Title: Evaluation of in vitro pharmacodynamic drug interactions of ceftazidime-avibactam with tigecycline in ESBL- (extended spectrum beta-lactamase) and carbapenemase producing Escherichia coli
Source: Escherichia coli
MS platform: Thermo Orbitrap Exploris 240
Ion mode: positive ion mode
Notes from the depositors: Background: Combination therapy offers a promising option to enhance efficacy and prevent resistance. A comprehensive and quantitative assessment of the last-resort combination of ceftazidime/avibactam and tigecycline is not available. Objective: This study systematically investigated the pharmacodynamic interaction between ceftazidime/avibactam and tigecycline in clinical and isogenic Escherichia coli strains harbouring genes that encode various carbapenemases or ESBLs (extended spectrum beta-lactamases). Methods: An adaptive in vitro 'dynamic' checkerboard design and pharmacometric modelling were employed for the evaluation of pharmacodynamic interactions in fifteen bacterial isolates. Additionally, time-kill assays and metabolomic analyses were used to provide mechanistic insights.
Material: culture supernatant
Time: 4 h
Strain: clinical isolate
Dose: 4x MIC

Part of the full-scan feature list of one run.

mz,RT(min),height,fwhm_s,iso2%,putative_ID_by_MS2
132.1017,6.69,2.0e7,6,-,
122.0810,6.69,9.2e6,28,-,
72.0806,6.70,2.0e8,8,-,
70.0650,6.73,6.9e7,4,-,
117.0737,6.75,6.0e7,7,-,
70.0650,6.78,1.4e8,3,-,
497.2713,6.80,1.8e7,10,5,
116.0704,6.81,1.1e9,5,-,
70.0650,6.83,1.9e8,6,-,
189.1232,6.83,8.3e6,5,-,C8H17N2O3+
116.0704,6.84,1.3e9,9,-,
281.1493,6.87,5.1e7,6,2,Val-Tyr; C14H20N2O4 [M+H]+
343.1973,6.87,1.6e7,7,2,C15H27N4O5+
71.0684,6.87,8.3e6,7,-,
360.2126,6.89,1.7e8,6,1,
719.4178,6.89,2.0e7,5,7,C32H59N6O12+
424.2076,6.89,7.9e6,6,-,
116.0704,6.90,1.3e9,8,-,
382.1945,6.90,8.7e6,6,-,C16H29N3NaO6+
70.0650,6.92,1.9e8,9,-,
717.4022,6.92,9.2e6,4,-,
358.1970,6.95,1.1e8,6,1,
233.1495,6.97,2.5e7,6,-,
158.0923,6.97,1.4e7,6,-,C6H12N3O2+
272.1604,6.97,7.8e6,6,-,C12H22N3O4+
72.0807,7.00,1.9e7,5,-,
86.0963,7.00,1.1e7,14,-,C5H12N+
387.2237,7.00,7.6e6,18,-,C17H31N4O6+
162.1123,7.01,1.0e8,5,1,C7H16NO3+
166.0861,7.04,1.0e7,11,-,
223.1076,7.04,8.2e6,6,-,
228.1454,7.07,2.7e7,7,1,C9H18N5O2+
424.2077,7.09,1.5e7,6,3,
116.0705,7.10,2.3e8,5,-,
221.0953,7.14,2.1e7,6,5,C8H17N2O3S+
300.2028,7.15,7.8e6,6,2,
441.2340,7.18,2.1e7,8,3,C20H33N4O7+
72.0806,7.18,1.7e7,6,-,
219.1337,7.20,1.2e8,4,-,Serylleucine; C9H18N2O4 [M+H]+
320.1713,7.20,6.4e7,6,1,C15H22N5O3+
279.1336,7.23,3.7e8,6,1,
72.0806,7.23,1.6e7,6,-,
344.1813,7.23,7.9e6,6,-,
116.0704,7.24,1.2e8,7,-,
220.1371,7.24,1.8e7,9,-,
233.1494,7.26,4.3e7,6,1,
132.1017,7.26,2.4e7,31,-,
166.0861,7.27,1.0e7,20,-,C9H12NO2+
192.0865,7.29,9.5e6,12,-,C7H14NO5+
213.1232,7.31,5.3e7,31,-,C10H17N2O3+
86.0963,7.31,4.2e7,7,-,C5H12N+
189.1232,7.32,1.6e8,6,1,
382.2446,7.32,6.3e7,6,2,
414.2344,7.32,5.9e7,6,2,
190.1266,7.32,1.3e7,7,-,
436.2163,7.32,1.2e7,6,3,C18H31N5NaO6+
173.1283,7.32,8.8e6,10,-,C8H17N2O2+
239.1137,7.34,2.7e7,6,5,C10H15N4O3+
221.0953,7.35,4.7e7,5,4,
150.0582,7.35,1.0e7,16,-,
116.0705,7.37,1.1e8,7,-,
243.1337,7.37,8.9e7,7,1,C11H19N2O4+
261.1443,7.37,5.2e7,7,1,C11H21N2O5+
72.0807,7.37,9.9e6,7,-,
253.1181,7.38,2.1e7,8,-,C12H17N2O4+
118.0861,7.40,1.7e7,12,-,
382.1971,7.40,1.3e7,6,2,C18H28N3O6+
122.0810,7.40,1.1e7,16,-,
300.2028,7.41,8.7e6,6,4,C13H26N5O3+
182.0810,7.45,5.0e7,4,-,
290.1708,7.45,1.9e7,5,2,
72.0807,7.45,1.7e7,9,-,
122.0810,7.45,1.0e7,8,-,
270.1559,7.46,7.4e7,5,1,C11H20N5O3+
328.1266,7.46,4.5e7,4,6,
469.2554,7.46,1.6e7,5,-,
201.1233,7.46,7.7e6,7,-,C9H17N2O3+
292.1653,7.48,7.3e7,5,1,C15H22N3O3+
200.1392,7.48,4.3e7,6,-,C9H18N3O2+
116.0705,7.49,8.4e7,6,-,
257.0897,7.49,1.2e7,5,6,
345.1443,7.51,7.7e6,6,-,Tyr-Tyr; C18H20N2O5 [M+H]+
551.1278,7.51,7.3e6,4,-,
182.0810,7.52,6.2e7,6,1,C9H12NO3+
165.0545,7.52,1.5e7,11,-,
295.1286,7.54,1.3e7,5,-,
344.1815,7.56,2.0e7,5,2,
70.0651,7.56,1.0e7,4,-,
257.9929,7.56,1.0e7,6,13,
118.0862,7.57,1.1e7,6,-,
116.0705,7.62,6.5e7,4,-,
132.1019,7.62,1.6e7,5,-,
86.0963,7.62,9.7e6,7,-,C5H12N+
72.0807,7.62,9.2e6,10,-,
189.1233,7.66,2.1e7,6,-,
86.0963,7.66,1.2e7,8,-,
242.1499,7.66,7.1e6,6,-,C11H20N3O3+
116.0705,7.69,7.0e7,9,-,
279.1336,7.69,1.5e7,6,-,C14H19N2O4+
72.0806,7.69,8.4e6,4,-,
